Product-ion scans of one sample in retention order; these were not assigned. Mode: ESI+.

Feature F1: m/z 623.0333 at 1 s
288.933	10
289.946	13
311.950	10
333.957	11
393.975	20
413.975	21
415.973	24
455.989	20
457.980	11
476.000	17
477.993	37
540.007	100
558.016	21
623.033	89

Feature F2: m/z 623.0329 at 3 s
331.957	22
373.969	11
393.971	24
395.968	11
413.979	19
415.972	19
455.990	16
475.995	21
476.994	12
477.992	42
540.007	100
541.001	14
558.013	51
623.031	76

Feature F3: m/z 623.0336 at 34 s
136.063	18
274.933	10
331.959	12
332.079	12
393.970	11
413.978	17
415.972	12
455.989	22
475.995	17
477.993	19
478.981	12
540.007	71
558.017	34
623.032	100

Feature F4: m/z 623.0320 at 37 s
136.062	26
192.080	17
269.943	14
331.962	12
393.976	28
415.974	24
455.987	20
475.993	30
477.992	55
478.968	13
540.005	96
541.002	26
558.021	47
623.033	100

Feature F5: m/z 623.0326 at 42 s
269.933	11
331.956	10
351.965	9
373.961	11
391.978	10
393.974	29
413.984	23
415.974	13
455.987	12
475.999	14
477.990	33
540.008	74
558.019	39
623.036	100

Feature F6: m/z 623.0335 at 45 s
291.933	12
331.956	16
353.954	16
393.971	28
413.981	12
415.976	21
455.990	39
475.988	26
477.992	43
495.995	16
540.007	85
558.018	24
559.014	14
623.032	100

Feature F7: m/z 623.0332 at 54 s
289.939	12
290.927	16
331.956	12
393.968	27
415.972	19
416.954	15
455.986	29
475.995	21
477.989	56
478.991	15
540.006	98
541.006	14
558.013	30
623.035	100

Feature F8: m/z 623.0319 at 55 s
265.085	14
269.949	9
331.951	9
349.972	10
393.976	17
413.985	13
415.975	13
455.988	11
475.992	18
477.988	45
540.008	100
541.011	16
558.013	24
623.034	77

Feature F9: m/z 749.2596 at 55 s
127.050	5
142.949	5
149.034	16
264.937	5
265.081	100
265.123	9
266.083	16
267.084	6
488.903	6
507.165	4
622.025	7

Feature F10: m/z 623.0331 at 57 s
331.953	19
333.959	12
352.964	12
354.955	13
413.983	16
415.976	22
475.995	28
477.990	47
484.282	11
496.009	15
540.007	100
541.005	28
558.019	60
623.034	92

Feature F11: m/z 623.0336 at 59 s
204.974	12
243.939	12
331.951	22
351.963	21
393.970	43
413.978	19
415.973	14
455.986	20
475.994	41
477.991	37
540.008	100
541.001	15
558.019	28
623.035	94

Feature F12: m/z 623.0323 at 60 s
291.951	12
351.958	16
353.956	14
393.972	31
413.977	14
414.984	13
415.979	14
455.987	12
475.996	24
477.994	42
540.008	100
541.011	11
558.019	29
623.031	76

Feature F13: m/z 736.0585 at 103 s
115.037	28
117.042	10
131.003	12
167.023	13
424.774	12
514.792	14
515.830	9
519.801	13
561.032	10
565.916	17
584.148	10
622.043	12
644.012	100
645.031	12

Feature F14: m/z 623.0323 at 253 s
120.079	12
289.946	14
309.954	16
391.974	12
393.975	21
411.977	13
413.983	19
415.971	30
455.988	23
475.995	16
477.989	41
540.008	100
558.018	29
623.032	91

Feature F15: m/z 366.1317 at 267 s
87.027	18
106.068	38
114.036	37
160.044	100
173.072	16
201.067	42
217.062	24
218.042	16
223.106	16
233.096	15
241.062	16
257.076	13
259.078	27
270.055	12

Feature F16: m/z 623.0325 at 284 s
204.988	17
248.983	14
331.953	21
393.974	26
395.973	14
413.980	17
415.973	16
455.986	26
475.999	34
477.989	58
540.005	95
558.017	41
559.026	14
623.033	100

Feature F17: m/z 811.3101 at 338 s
131.006	7
250.999	7
269.829	5
307.117	6
409.165	11
425.139	100
425.213	7
426.142	36
427.136	16
427.721	6
428.147	8
449.720	6
559.484	5
748.929	6

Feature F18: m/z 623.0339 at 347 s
208.965	18
225.998	14
282.285	17
291.945	15
299.258	14
393.973	20
395.966	14
455.987	40
475.993	19
477.993	53
540.009	88
541.007	19
558.017	31
623.031	100

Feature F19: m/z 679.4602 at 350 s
131.003	7
144.066	9
225.045	8
229.002	10
254.161	10
282.885	10
290.816	8
457.004	10
457.195	7
511.023	11
523.906	8
660.499	9
675.650	8
679.458	100

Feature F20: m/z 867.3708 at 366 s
437.195	9
438.195	7
453.168	100
454.172	29
455.170	12

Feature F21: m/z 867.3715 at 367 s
437.196	15
438.191	5
453.169	100
454.170	40
455.169	14

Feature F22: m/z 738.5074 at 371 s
129.099	11
140.185	9
269.063	8
311.266	11
324.151	14
325.352	10
437.197	100
438.199	23
469.274	10
560.826	10
630.967	9
644.017	9
688.099	9
738.505	43

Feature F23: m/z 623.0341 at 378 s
125.989	10
232.917	10
292.960	10
393.975	24
415.975	21
455.986	15
475.992	16
477.992	39
495.001	14
495.998	9
540.006	87
541.011	12
558.020	47
623.033	100

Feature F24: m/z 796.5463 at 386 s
115.076	15
124.076	18
141.128	14
253.022	13
346.954	15
411.036	17
503.292	13
611.227	14
652.117	14
654.800	15
691.256	16
736.701	15
768.729	14
796.548	100

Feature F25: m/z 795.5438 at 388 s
117.092	25
170.094	12
172.057	14
326.213	14
328.338	12
345.120	12
381.187	14
408.300	13
451.175	19
651.533	12
737.483	13
758.024	12
779.991	13
795.540	100

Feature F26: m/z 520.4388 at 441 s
86.100	14
107.003	14
141.106	17
149.024	20
152.025	11
184.075	36
187.050	11
230.125	11
241.141	13
242.287	100
243.292	16
301.141	12
355.152	13
447.182	14

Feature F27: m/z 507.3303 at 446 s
136.052	12
173.062	14
176.996	15
184.093	12
185.084	13
191.068	13
195.003	14
242.285	13
279.166	12
364.381	12
461.268	34
478.990	14
504.296	12
507.328	100

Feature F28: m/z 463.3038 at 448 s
141.073	9
164.933	11
185.079	10
191.068	10
196.865	9
237.110	9
256.000	9
258.915	13
315.199	10
325.284	12
326.123	9
337.171	12
407.236	13
463.308	100

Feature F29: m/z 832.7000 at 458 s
140.001	14
146.985	15
184.074	100
222.885	11
264.281	12
265.248	14
507.892	10
532.380	9
551.512	10
600.188	9
689.731	10
690.640	11
793.456	10
830.390	10

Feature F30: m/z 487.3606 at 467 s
80.947	9
109.102	11
135.080	7
204.922	6
215.152	6
217.121	6
281.896	6
311.262	7
337.273	9
352.030	8
371.006	7
379.834	7
443.247	12
487.358	100

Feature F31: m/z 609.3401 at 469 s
104.107	12
109.102	9
117.096	9
131.003	9
184.075	20
184.120	12
207.105	10
349.005	10
379.171	8
394.212	10
424.070	9
445.133	8
503.270	10
609.343	100

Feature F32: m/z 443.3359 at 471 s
84.085	13
116.001	14
125.097	14
142.945	14
176.122	12
248.132	12
283.264	31
284.266	15
302.294	14
324.227	12
340.316	19
341.364	12
440.414	21
443.335	100

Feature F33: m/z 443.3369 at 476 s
86.060	9
123.079	9
147.991	8
163.077	8
189.037	7
232.050	7
244.109	8
283.258	9
296.331	9
315.337	7
343.228	8
357.189	7
399.312	10
443.334	100

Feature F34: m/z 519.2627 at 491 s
118.090	10
154.054	10
184.081	11
239.248	10
252.055	20
313.719	12
320.142	12
348.122	10
363.166	15
364.169	11
389.310	10
441.258	10
477.330	12
519.264	100

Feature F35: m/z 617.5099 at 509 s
184.074	50
276.244	41
287.208	77
296.156	40
309.067	43
329.225	47
353.265	58
494.046	41
540.005	95
544.437	39
558.020	40
615.493	42
615.578	94
617.516	100

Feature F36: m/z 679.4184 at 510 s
125.003	7
159.146	7
184.076	12
237.101	7
353.263	15
495.264	24
496.277	9
551.331	18
552.336	9
607.394	7
608.388	17
663.448	12
677.406	8
679.416	100

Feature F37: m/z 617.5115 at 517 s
127.124	50
157.131	49
267.116	44
269.943	57
270.009	47
320.173	41
331.955	56
335.043	45
455.982	43
517.410	54
539.951	45
539.999	100
558.002	70
617.513	95

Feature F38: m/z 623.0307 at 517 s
184.075	30
264.270	31
331.002	20
351.957	21
393.969	55
413.981	29
415.979	24
477.985	24
540.008	93
540.992	19
541.020	25
620.586	21
621.419	19
623.034	100

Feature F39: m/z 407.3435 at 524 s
95.071	13
122.107	12
124.997	22
182.116	15
183.090	11
184.075	33
264.268	28
265.274	10
278.768	12
297.129	11
321.908	14
362.354	11
397.170	16
407.345	100

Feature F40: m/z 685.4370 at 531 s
122.096	13
131.037	16
133.090	12
171.117	11
173.007	15
184.074	27
276.214	11
319.182	11
380.299	11
400.290	11
568.230	12
608.397	11
683.418	11
685.439	100

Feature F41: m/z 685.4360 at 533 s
125.003	18
134.107	13
135.087	13
184.075	19
199.083	12
262.252	11
280.266	11
442.264	11
519.348	12
541.685	11
553.325	11
577.346	14
586.129	13
685.436	100

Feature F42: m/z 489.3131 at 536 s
132.088	8
158.100	11
183.120	10
190.025	9
191.103	11
201.051	9
237.781	10
327.287	10
426.250	9
441.328	9
451.306	9
477.720	10
487.427	8
489.312	100

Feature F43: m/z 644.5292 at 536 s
81.068	28
121.070	29
264.266	72
282.276	26
300.833	32
338.256	30
339.174	26
406.274	27
439.389	27
451.070	26
453.369	29
580.224	35
642.598	26
644.532	100

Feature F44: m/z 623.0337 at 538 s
264.267	39
266.944	17
331.959	20
393.972	27
413.978	27
415.973	21
455.981	36
476.004	18
477.987	35
478.320	16
540.006	89
558.018	43
620.428	18
623.037	100

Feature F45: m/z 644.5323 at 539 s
123.128	32
197.191	36
252.264	32
254.279	32
264.267	51
295.746	34
310.201	37
341.812	41
343.239	32
409.397	36
562.530	31
585.292	32
634.616	36
644.529	100

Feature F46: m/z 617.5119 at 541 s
157.089	37
183.955	41
211.216	38
223.093	38
225.042	40
315.277	39
341.294	40
373.084	46
415.977	39
475.986	38
477.986	40
539.998	52
615.577	100
617.509	74

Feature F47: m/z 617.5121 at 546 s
184.077	84
188.971	64
207.996	44
239.239	45
272.944	46
290.993	51
313.131	54
338.125	50
339.276	49
415.987	44
443.331	47
558.013	58
615.566	49
617.511	100

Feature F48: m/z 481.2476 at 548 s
95.086	10
157.131	11
170.029	8
175.181	15
181.971	9
187.058	10
199.175	10
310.258	9
316.962	9
360.091	10
405.132	10
425.188	17
426.194	15
481.248	100

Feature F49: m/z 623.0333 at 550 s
184.074	55
264.271	77
265.273	19
282.279	19
393.970	25
454.229	16
475.990	22
478.993	20
540.009	100
558.016	29
605.606	19
621.418	19
621.455	23
623.031	91

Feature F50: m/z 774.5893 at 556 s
86.093	9
119.072	10
135.121	9
146.982	8
161.131	9
166.089	9
184.075	100
185.078	14
280.293	8
335.214	8
444.282	10
629.551	8
676.638	8
747.385	9

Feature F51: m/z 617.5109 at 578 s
125.137	21
233.181	15
290.003	16
332.138	17
351.959	15
455.980	21
475.996	21
477.990	31
537.036	16
540.012	40
558.016	19
615.444	27
615.575	50
617.511	100

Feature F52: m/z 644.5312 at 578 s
123.040	15
137.011	27
175.074	17
264.074	15
280.165	15
282.277	20
341.292	17
378.266	15
387.203	15
431.322	16
449.412	16
459.306	15
642.432	24
644.525	100

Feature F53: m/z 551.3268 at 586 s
79.055	13
115.078	17
142.937	11
198.217	11
209.138	15
245.198	14
252.268	24
264.271	55
265.270	26
282.276	24
391.289	15
413.271	11
414.266	13
551.326	100

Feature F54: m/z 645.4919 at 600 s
86.096	13
99.082	9
139.043	10
177.160	9
221.233	10
264.269	36
265.272	16
281.302	10
282.279	16
341.323	10
408.396	12
504.397	12
643.521	12
645.492	100

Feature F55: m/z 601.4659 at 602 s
79.067	10
95.050	7
111.117	7
123.117	7
156.178	6
165.127	6
177.127	7
260.908	6
264.265	12
320.302	6
333.197	8
522.306	8
599.414	10
601.464	100

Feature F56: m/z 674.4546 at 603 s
116.112	23
139.130	22
142.124	38
156.140	70
170.159	44
194.094	20
200.165	100
293.320	20
344.238	24
512.291	20
577.500	22
577.534	24
671.489	26
674.456	22

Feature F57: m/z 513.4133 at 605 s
101.074	12
110.103	12
183.023	10
229.275	12
256.263	19
258.144	12
293.170	12
316.800	11
325.811	12
401.216	23
402.225	10
457.365	11
494.413	10
513.412	100

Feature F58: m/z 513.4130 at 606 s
84.083	10
105.070	9
109.104	10
177.094	8
256.276	11
284.280	8
318.788	8
327.244	8
381.800	8
397.359	11
425.811	9
457.276	8
511.423	8
513.413	100

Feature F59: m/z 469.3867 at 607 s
121.098	14
144.957	13
153.128	12
154.924	14
203.930	12
262.120	12
282.278	12
295.216	12
417.269	12
466.130	14
466.375	13
466.546	14
467.403	14
469.389	100

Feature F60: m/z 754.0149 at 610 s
87.046	20
117.090	20
125.001	14
145.083	15
175.133	14
184.075	100
200.119	26
203.129	16
229.143	15
233.174	12
261.172	13
287.187	12
287.684	13
291.221	13

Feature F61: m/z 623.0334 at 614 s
264.270	90
265.275	27
333.954	16
393.971	24
413.978	21
415.964	23
457.983	17
475.989	25
477.990	44
540.006	99
558.016	27
605.600	18
621.400	18
623.035	100

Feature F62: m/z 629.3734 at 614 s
117.092	12
123.099	16
206.113	10
216.121	10
266.249	12
267.285	10
277.220	12
283.172	13
300.186	11
319.210	11
325.165	11
573.483	11
627.560	13
629.373	100

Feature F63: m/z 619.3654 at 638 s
145.998	24
264.271	78
393.978	23
415.986	22
477.994	41
494.005	23
540.006	100
541.006	27
558.013	37
559.523	22
616.505	29
617.420	20
617.504	33
619.372	29

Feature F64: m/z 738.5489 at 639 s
109.106	3
118.092	4
120.970	3
131.110	3
164.006	5
184.074	17
576.508	3
599.504	5
600.513	3
625.352	3
697.475	4
735.447	6
736.448	5
738.550	100

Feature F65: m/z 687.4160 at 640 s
109.104	16
127.151	16
217.180	14
264.271	15
312.280	15
530.488	14
541.343	14
549.489	30
617.523	17
618.521	14
621.465	14
683.522	14
685.443	23
687.417	100

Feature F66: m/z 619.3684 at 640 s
165.084	20
182.049	18
227.992	19
264.269	74
265.275	26
291.946	19
313.279	18
393.970	24
477.991	45
540.006	60
558.018	30
573.370	23
617.508	96
619.368	100

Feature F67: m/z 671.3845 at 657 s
44.963	11
115.076	10
148.112	8
149.135	9
200.108	10
203.139	10
282.284	11
283.260	9
284.257	9
311.291	11
313.276	9
431.190	8
489.401	10
671.386	100

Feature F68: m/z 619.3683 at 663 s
115.042	23
177.118	30
182.086	25
226.120	22
239.156	37
282.287	26
477.991	28
497.273	28
529.367	23
540.005	86
616.578	25
617.530	33
617.594	36
619.368	100

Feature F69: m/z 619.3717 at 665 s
144.007	20
247.025	21
264.269	51
277.160	22
289.947	39
413.983	28
448.225	21
455.990	20
478.019	20
540.012	46
559.515	22
616.594	29
617.591	26
619.363	100

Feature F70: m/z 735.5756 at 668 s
164.010	19
177.163	12
183.102	15
184.076	100
186.124	14
263.235	13
415.226	14
481.352	12
581.394	14
598.499	12
616.475	16
619.536	16
654.964	14
666.496	12

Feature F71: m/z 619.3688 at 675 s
103.010	18
211.112	16
226.075	17
262.258	38
264.269	30
413.983	16
443.938	17
477.997	17
540.004	33
558.015	26
615.516	17
616.564	16
617.564	21
619.368	100

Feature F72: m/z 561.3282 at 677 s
194.119	17
240.021	16
249.761	18
264.276	17
282.281	32
299.302	17
324.325	17
331.162	19
459.358	16
515.317	54
558.503	16
559.381	31
559.523	63
561.330	100

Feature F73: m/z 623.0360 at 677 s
256.137	27
262.251	44
264.269	66
282.284	49
283.176	25
305.212	29
351.962	27
395.972	26
503.338	25
540.014	73
558.015	27
609.562	27
620.377	66
623.041	100

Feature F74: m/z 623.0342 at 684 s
264.270	88
277.173	62
328.338	55
339.368	56
455.976	76
493.995	50
539.997	87
558.016	63
574.597	50
607.378	50
619.364	63
620.374	95
621.296	57
623.035	100

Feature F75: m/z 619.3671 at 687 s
113.989	36
114.070	28
263.259	28
264.264	27
310.060	31
382.367	34
392.978	30
477.984	29
540.008	54
599.579	27
616.567	45
617.404	30
617.444	32
619.370	100

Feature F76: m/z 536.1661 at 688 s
149.043	21
167.056	22
239.095	23
263.258	28
281.050	31
281.298	19
282.284	71
299.062	100
299.300	38
300.065	22
326.971	21
344.977	20
415.040	19
534.564	17

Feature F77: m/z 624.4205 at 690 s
263.261	15
264.272	15
311.098	11
383.138	12
439.200	18
440.264	11
477.995	20
495.267	43
496.160	11
540.006	14
551.325	35
552.333	12
607.395	16
622.028	100

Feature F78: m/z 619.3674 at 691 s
123.119	21
180.887	17
188.008	22
262.251	26
264.268	29
286.308	17
316.984	18
330.022	23
455.983	24
476.019	21
540.016	40
574.355	17
616.577	20
619.362	100

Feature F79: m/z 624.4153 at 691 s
184.176	12
264.271	14
338.274	11
372.957	11
439.194	13
495.264	27
496.270	16
497.281	14
540.008	15
551.332	22
552.383	12
607.381	12
608.409	18
622.030	100

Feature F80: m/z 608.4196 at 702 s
200.128	13
203.125	12
229.149	11
280.263	12
311.298	12
320.234	13
441.011	15
476.323	11
487.051	12
505.011	12
533.119	13
591.372	12
606.558	18
608.421	100

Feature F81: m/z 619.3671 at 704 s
265.268	13
377.119	16
411.984	13
418.241	13
464.369	14
475.992	21
521.334	14
522.533	13
540.012	28
573.364	21
574.336	13
583.390	14
616.572	18
619.367	100

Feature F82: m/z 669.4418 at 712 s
74.958	15
95.098	14
211.205	17
222.972	14
241.066	15
255.158	15
266.276	20
311.291	16
485.382	14
654.542	14
667.554	16
667.608	29
667.801	16
669.443	100

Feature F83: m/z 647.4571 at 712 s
145.099	18
159.116	17
264.271	26
296.113	18
535.332	29
536.340	19
576.493	16
577.495	26
591.406	23
592.525	17
607.478	21
608.419	100
609.427	32
647.453	32

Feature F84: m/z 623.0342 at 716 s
117.094	41
158.971	32
200.119	34
204.977	35
276.922	32
320.217	35
364.275	32
393.969	44
540.010	100
619.365	37
620.375	39
620.480	34
621.440	41
623.039	84

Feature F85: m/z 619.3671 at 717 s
87.996	27
90.976	26
117.068	27
153.047	23
165.168	31
336.825	34
353.962	25
433.980	24
476.004	24
540.009	42
541.016	22
574.359	23
616.575	27
619.373	100

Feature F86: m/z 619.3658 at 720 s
137.058	22
191.145	20
247.240	21
315.301	23
391.364	25
393.972	33
457.974	21
477.992	29
480.488	22
540.009	41
554.970	24
573.393	21
616.587	28
619.365	100

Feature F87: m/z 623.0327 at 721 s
99.078	46
174.966	49
206.139	53
289.953	50
309.952	53
331.961	46
414.978	45
455.991	90
477.995	74
540.006	76
619.371	53
620.363	53
620.509	45
623.030	100

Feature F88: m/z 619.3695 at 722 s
242.277	23
293.171	27
311.954	25
393.968	30
413.963	23
415.968	22
450.995	22
455.983	23
540.009	50
540.142	22
575.390	27
616.594	29
617.588	23
619.368	100

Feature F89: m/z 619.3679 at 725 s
102.093	25
185.948	24
190.925	23
205.960	25
216.952	26
265.188	23
348.208	25
393.969	29
515.317	25
540.002	29
616.467	24
616.576	34
617.368	28
619.370	100

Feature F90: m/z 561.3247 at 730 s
153.017	20
201.166	24
282.320	22
321.220	21
381.214	20
406.931	21
411.128	22
457.280	20
458.267	19
515.324	57
558.506	24
559.383	100
559.521	60
561.325	61

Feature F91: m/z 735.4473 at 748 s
120.969	13
121.102	14
142.901	13
184.076	100
267.275	13
286.994	15
324.248	13
336.981	13
380.263	14
477.333	13
494.818	13
575.505	16
598.493	18
731.265	13

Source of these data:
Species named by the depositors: Homo sapiens
Mass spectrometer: maXis
Preparation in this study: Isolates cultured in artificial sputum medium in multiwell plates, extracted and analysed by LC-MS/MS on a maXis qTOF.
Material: culture
Medium: artificial sputum medium
Data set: CF Strains ASM Media
